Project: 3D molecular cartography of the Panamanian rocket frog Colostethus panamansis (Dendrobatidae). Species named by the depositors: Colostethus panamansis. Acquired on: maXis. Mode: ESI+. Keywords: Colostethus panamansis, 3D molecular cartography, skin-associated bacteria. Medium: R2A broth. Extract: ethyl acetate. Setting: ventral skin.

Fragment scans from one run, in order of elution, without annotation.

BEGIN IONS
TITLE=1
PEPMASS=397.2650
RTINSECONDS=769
249.1015 8
291.1711 12
309.1753 9
333.1384 9
336.2199 11
351.2839 100
352.2794 28
353.2864 15
379.2733 14
395.2315 11
END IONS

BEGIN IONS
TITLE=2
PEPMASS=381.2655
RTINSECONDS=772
126.0911 19
225.1529 14
234.1085 25
237.1088 17
265.1586 16
275.1710 13
279.1694 19
291.1688 77
336.2292 100
337.2232 19
END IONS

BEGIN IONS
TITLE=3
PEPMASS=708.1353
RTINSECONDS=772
223.0643 32
225.0563 37
285.0085 41
299.0618 60
301.0585 53
355.0693 76
357.0642 100
358.0676 47
359.0255 33
361.0271 34
END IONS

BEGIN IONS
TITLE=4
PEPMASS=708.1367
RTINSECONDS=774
224.0633 26
225.0591 29
355.0690 39
356.0692 59
357.0692 100
358.0684 27
359.0670 32
361.0264 31
373.0980 37
431.0859 28
END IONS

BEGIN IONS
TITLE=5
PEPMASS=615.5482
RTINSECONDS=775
149.0296 57
177.0827 72
282.2780 55
324.1513 73
485.1262 56
518.2891 60
577.4447 72
599.3562 64
613.5198 100
613.5533 85
END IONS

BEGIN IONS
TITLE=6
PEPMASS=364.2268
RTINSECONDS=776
126.0372 30
130.0674 47
168.0824 34
182.0986 50
183.0664 26
196.0732 100
198.0940 35
210.1254 27
305.1334 32
336.2655 51
END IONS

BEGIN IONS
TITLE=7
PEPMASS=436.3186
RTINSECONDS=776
113.0567 10
123.0485 9
137.0682 13
138.0695 12
149.0225 100
150.0253 31
209.0770 9
307.1565 8
389.1920 17
421.3489 8
END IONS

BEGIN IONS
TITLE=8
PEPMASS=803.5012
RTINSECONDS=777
189.0167 2
301.1404 10
413.2650 100
414.2679 24
415.2744 4
431.2741 2
END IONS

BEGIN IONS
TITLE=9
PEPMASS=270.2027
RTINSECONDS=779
126.0933 8
140.1078 16
167.1155 11
168.1008 49
169.0881 6
179.1180 6
207.1495 24
208.1557 5
225.1594 100
226.1480 16
END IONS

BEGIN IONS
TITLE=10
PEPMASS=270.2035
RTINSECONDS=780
126.0928 8
140.1060 23
150.0911 8
167.1180 21
168.1024 37
207.1483 17
225.1586 100
226.1516 19
227.1468 10
227.1665 7
END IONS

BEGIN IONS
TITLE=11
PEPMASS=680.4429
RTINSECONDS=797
227.2022 39
439.2000 39
495.2672 75
496.2637 31
551.3276 100
552.3306 24
607.3875 65
608.3933 44
663.4517 38
664.4548 24
END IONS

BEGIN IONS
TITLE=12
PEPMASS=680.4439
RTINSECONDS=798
439.2062 18
495.2663 100
496.2709 30
551.3281 87
552.3299 24
607.3895 66
608.3942 24
663.4518 30
664.4614 15
665.4650 9
END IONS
